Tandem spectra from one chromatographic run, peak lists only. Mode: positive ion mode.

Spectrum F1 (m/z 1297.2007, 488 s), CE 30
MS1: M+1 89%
304.2171	8
672.4998	3
672.6256	100
711.0917	3

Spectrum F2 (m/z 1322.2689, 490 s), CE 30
672.6257	100

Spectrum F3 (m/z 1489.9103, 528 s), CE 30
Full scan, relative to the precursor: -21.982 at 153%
159.9628	3
164.9327	4
198.9740	21
202.9882	4
260.9299	27
278.9407	39
300.9226	23
304.1962	16
340.9543	8
435.1877	18
461.2037	57
495.2538	4
571.1776	20
593.1611	7
597.0967	6
597.1972	89
619.1830	31
712.3110	6
873.4038	74
877.4254	6
899.4217	72
957.4074	4
1341.3538	4
1489.9086	100

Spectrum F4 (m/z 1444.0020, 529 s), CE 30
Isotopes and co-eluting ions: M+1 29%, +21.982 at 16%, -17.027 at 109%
81.0698	48
95.0855	44
109.1012	29
194.9221	27
198.9745	27
304.1969	99
573.4910	38
574.4857	100
599.4899	30
600.5036	45
601.5073	59
647.1614	26
704.3955	26
711.8113	42

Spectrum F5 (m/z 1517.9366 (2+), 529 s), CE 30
71.0613	8
79.8358	7
81.0697	10
91.3131	7
95.0859	12
198.9742	37
211.4001	8
278.9405	100
296.9507	17
304.2228	34
472.5808	7
599.5028	18
877.4317	13
895.4471	15
919.4427	28
1517.9365	94

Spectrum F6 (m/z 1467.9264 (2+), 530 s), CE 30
79.0542	3
81.0699	26
83.0853	3
93.0697	8
95.0857	22
107.0855	4
109.1012	9
121.1012	8
123.1171	4
124.9377	4
142.9482	5
198.9747	35
278.9403	93
296.9510	35
304.2009	11
435.1889	4
461.2038	19
573.4866	30
597.1953	9
599.5038	45
600.5074	21
715.4278	10
741.4529	4
851.4202	23
869.4317	36
877.4339	18
895.4509	39
1467.9259	100

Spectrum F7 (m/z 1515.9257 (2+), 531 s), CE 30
198.9742	3
260.9302	10
278.9405	19
300.9226	13
304.1937	9
304.2339	5
461.2039	32
517.2278	4
597.1964	68
619.1784	33
712.1313	4
797.4665	12
844.3731	3
899.4172	100
1213.6830	4
1235.6707	10
1341.1808	3
1345.7961	4
1515.9312	83

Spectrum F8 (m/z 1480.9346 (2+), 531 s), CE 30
88.9649	21
105.1839	17
198.9753	19
274.9695	33
278.9400	86
296.9511	34
304.2032	100
599.5010	75
600.4907	24
712.3853	25
899.4193	20
1010.7534	19
1075.6309	21
1468.9188	24
1494.9186	27

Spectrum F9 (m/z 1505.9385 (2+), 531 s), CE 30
81.0698	16
94.0078	13
106.8451	15
198.9744	60
216.8029	14
278.9388	100
304.1944	40
304.2314	18
348.0535	14
461.2038	62
597.1943	51
599.5033	17
619.1773	17
877.4274	23
895.4329	25
899.4213	80
900.4165	26
1065.3967	12
1494.9490	20
1515.9084	16
1516.9213	45
1517.9365	18

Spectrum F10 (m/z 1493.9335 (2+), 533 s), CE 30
81.0699	21
93.0700	7
95.0855	14
107.0854	4
109.1013	7
123.1168	7
198.9746	25
263.2375	3
278.9408	83
296.9510	32
304.1840	3
304.2266	8
461.2021	21
597.1987	10
599.5029	100
600.5111	3
615.2125	3
741.4465	17
877.4353	40
895.4469	72
1493.9427	96

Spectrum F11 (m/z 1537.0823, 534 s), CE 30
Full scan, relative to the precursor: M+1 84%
79.0543	4
81.0699	15
88.1122	100
93.0699	4
95.0856	14
120.3474	3
157.8940	4
161.1336	3
304.2029	18
304.2379	4
360.4962	3
507.2529	3
566.2324	4
599.5019	72
1105.2021	4
1135.3556	4
1404.1144	4

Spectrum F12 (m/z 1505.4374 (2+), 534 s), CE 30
79.0543	10
80.3111	11
81.0697	14
94.8417	11
119.5709	15
133.1008	14
145.1569	11
176.4969	10
198.9743	23
207.0543	11
278.9407	94
296.9504	24
304.2167	62
364.6095	13
375.6127	12
461.2027	25
489.5555	14
597.1946	57
599.4990	44
877.4246	24
895.4357	53
899.4194	100
900.4116	25
1493.9326	19
1494.9166	17
1515.8872	51
1516.8927	14

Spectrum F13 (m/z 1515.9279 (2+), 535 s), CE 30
164.9303	3
168.4295	3
260.3635	3
260.9295	6
278.9398	14
300.9211	4
304.2021	15
461.2044	15
597.1971	47
619.1780	33
797.4669	4
877.4329	5
899.4201	100
933.4767	4
1134.7537	4
1213.7023	4
1235.6689	4
1515.9287	94
2672.7188	4

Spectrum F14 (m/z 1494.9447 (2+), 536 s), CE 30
79.0544	7
81.0699	25
83.0857	5
93.0701	9
95.0855	25
107.0857	7
109.1011	10
121.1014	5
123.1172	8
124.9380	5
198.9743	28
263.2386	8
274.9698	5
278.9405	78
296.9504	29
304.2226	6
461.2023	14
462.2104	5
597.1953	7
599.5034	100
600.5061	31
741.4443	7
742.4500	6
877.4366	15
878.4408	19
895.4484	33
896.4508	31
1494.9454	85

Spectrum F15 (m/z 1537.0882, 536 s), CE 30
72.3568	9
76.5786	10
79.4313	8
81.0699	12
88.1123	100
103.0932	8
110.8016	8
231.9024	9
304.2151	51
517.2116	9
599.5077	68
600.5060	46
712.2784	14

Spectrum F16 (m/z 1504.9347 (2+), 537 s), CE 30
79.0545	8
81.0701	14
95.0857	14
165.1504	8
198.9746	30
202.0467	8
260.9323	9
278.9406	95
296.9530	26
304.1954	32
461.2032	49
597.1951	60
599.5079	57
600.5092	27
619.1782	30
712.4782	12
772.7116	8
877.4315	41
895.4510	69
896.4448	13
899.4115	100
900.4218	33
1131.2200	8
1493.9224	47
1494.9368	43
1515.9297	71
1516.9493	55
1953.3367	9

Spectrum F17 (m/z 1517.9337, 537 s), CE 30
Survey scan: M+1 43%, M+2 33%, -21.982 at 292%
95.5019	5
120.7340	5
173.6926	5
198.9737	8
202.9385	5
251.6422	7
260.9302	19
278.9405	31
300.9246	9
304.1871	9
304.2263	10
311.2703	5
461.2019	33
462.2060	20
597.1973	48
598.1964	28
599.2017	11
599.4977	7
619.1762	19
620.1759	9
621.1749	7
710.9181	7
899.4174	51
900.4264	63
901.4374	33
1176.3623	6
1479.2622	6
1517.9366	100

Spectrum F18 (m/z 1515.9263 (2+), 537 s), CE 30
99.9317	4
260.9294	4
278.9413	14
300.9226	7
304.2260	7
461.2036	24
575.2147	3
597.1967	54
619.1758	26
797.4675	4
877.4228	6
899.4180	100
917.4338	3
1213.6929	8
1235.6849	13
1515.9257	77

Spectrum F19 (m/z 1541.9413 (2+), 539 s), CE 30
120.6650	5
123.2229	5
137.6294	6
141.6266	5
166.9857	5
171.3203	5
260.9294	10
278.9416	10
300.9206	8
304.2185	27
461.2029	22
487.2211	8
521.8169	5
584.0328	5
597.1964	54
619.1758	10
623.2075	22
645.1949	7
676.7830	5
731.7421	5
899.4149	59
925.4353	54
1005.0504	5
1180.6655	6
1196.4037	6
1261.7207	10
1304.1067	5
1541.9330	100

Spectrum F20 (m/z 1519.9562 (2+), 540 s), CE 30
79.0543	5
81.0698	16
95.0855	17
123.1168	5
124.9377	5
142.1401	5
198.9739	34
278.9409	100
296.9523	41
304.1948	18
310.1487	5
461.2008	25
487.2141	5
597.1919	7
599.5041	31
619.1805	4
625.5165	23
741.4372	6
767.4512	8
877.4276	15
895.4489	51
900.4335	4
903.4457	21
921.4572	37
1068.3285	4
1234.6083	5
1519.9565	99
2236.0308	5

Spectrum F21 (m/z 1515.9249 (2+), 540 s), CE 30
260.9304	4
278.9416	21
300.9232	11
304.2243	9
340.9529	3
461.2023	33
597.1952	46
619.1761	32
797.4546	8
877.4260	3
899.4183	100
917.4326	3
1213.6835	10
1235.6711	10
1515.9198	88

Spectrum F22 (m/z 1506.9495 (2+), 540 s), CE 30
81.0696	13
81.4377	9
95.0854	9
113.4768	10
198.9740	51
224.0742	11
278.9404	100
296.9506	18
304.2013	46
321.8522	10
325.0969	10
461.2035	15
597.1899	11
599.5020	55
895.4348	40
1142.4083	11
1190.3833	11
1493.9535	18
1494.9591	13
1520.9415	12
1541.9039	11
1632.7631	13
2688.7625	16

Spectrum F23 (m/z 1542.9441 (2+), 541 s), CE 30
84.2557	4
99.8159	4
152.6299	5
198.9738	7
260.9310	11
278.9404	19
300.9223	11
304.2073	31
461.2022	27
487.2225	6
597.2004	52
598.1981	11
619.1742	21
620.1847	8
623.2074	26
624.2061	6
645.1940	7
646.2018	6
712.6258	10
712.7675	7
891.6822	5
899.4107	35
900.4235	37
925.4341	41
926.4310	32
1007.7328	5
1542.9459	100

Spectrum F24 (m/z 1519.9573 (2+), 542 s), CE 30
81.0698	7
95.0855	6
98.7164	3
114.3086	3
127.2712	4
142.9479	3
161.7988	3
186.4547	3
198.9744	24
218.6071	4
262.5740	3
278.9408	73
296.9514	31
304.2066	15
361.4992	3
461.2037	12
597.1912	5
599.5013	16
625.5181	20
741.4401	4
767.4513	5
877.4274	17
895.4504	32
903.4451	17
921.4596	32
1519.9529	100
2844.8669	4

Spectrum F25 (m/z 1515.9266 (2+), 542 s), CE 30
85.1777	4
92.3328	4
116.9054	3
161.3565	3
181.7461	4
198.9751	5
278.9417	12
300.9231	4
304.2051	20
461.2034	21
597.1978	50
619.1772	28
797.4510	4
797.8082	5
899.4183	94
1213.6799	4
1235.6750	5
1515.9248	100
2602.7739	5

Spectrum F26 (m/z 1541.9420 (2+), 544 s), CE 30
75.1960	5
198.9750	8
202.9046	6
260.9299	7
278.9402	10
304.1943	19
461.2042	22
597.2009	44
619.1786	22
623.2140	20
635.2278	5
710.8972	10
790.0372	6
794.7024	7
899.4207	49
914.0681	6
925.4411	42
1541.9445	100
2062.4795	6
2137.6821	7

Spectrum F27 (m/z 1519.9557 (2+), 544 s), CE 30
81.0700	11
95.0853	7
159.8754	5
198.9745	34
278.9403	69
284.0813	6
296.9505	41
304.2045	25
418.1814	6
461.2009	10
597.1964	6
599.4977	33
625.5164	23
665.7472	5
741.4404	7
877.4350	25
895.4437	36
903.4396	26
921.4570	34
1519.9584	100

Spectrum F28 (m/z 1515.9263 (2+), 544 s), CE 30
70.7727	4
75.1011	4
133.6589	4
198.9749	6
227.9059	3
278.9407	15
300.9229	5
304.2216	21
461.2038	25
487.3105	4
597.1954	61
619.1753	22
621.1858	5
643.3647	4
797.4676	6
899.4144	100
1235.6649	5
1515.9199	78
3021.1270	4

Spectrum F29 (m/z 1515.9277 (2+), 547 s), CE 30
84.8921	6
260.9293	8
278.9411	21
293.2017	6
300.9217	8
304.1987	18
318.7634	6
379.1526	7
461.2029	13
597.1999	58
619.1760	37
710.8154	7
710.9399	7
739.0268	6
899.4177	100
1411.7135	8
1515.9285	88
2574.5830	7

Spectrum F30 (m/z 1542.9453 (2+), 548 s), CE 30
85.5424	5
144.5292	6
147.9072	5
155.4883	5
155.6284	6
198.9741	6
278.9390	11
293.2564	6
300.9599	6
304.2034	26
344.6348	6
452.6544	7
461.2041	7
593.6642	5
597.1954	13
621.1945	6
710.8957	7
901.4308	12
902.4305	8
923.4101	7
924.4124	19
952.0605	6
1542.9449	100
2866.9839	7

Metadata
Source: Homo sapiens
MS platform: Thermo Q Exactive HF hybrid Orbitrap
Material: iPSC-derived cardiomyocytes
Method: reversed phase C18, positive mode
Mass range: highmz
Time: 12 days
Treatment: fatty acid supplementation
Genotype: HADHA mutant
Project: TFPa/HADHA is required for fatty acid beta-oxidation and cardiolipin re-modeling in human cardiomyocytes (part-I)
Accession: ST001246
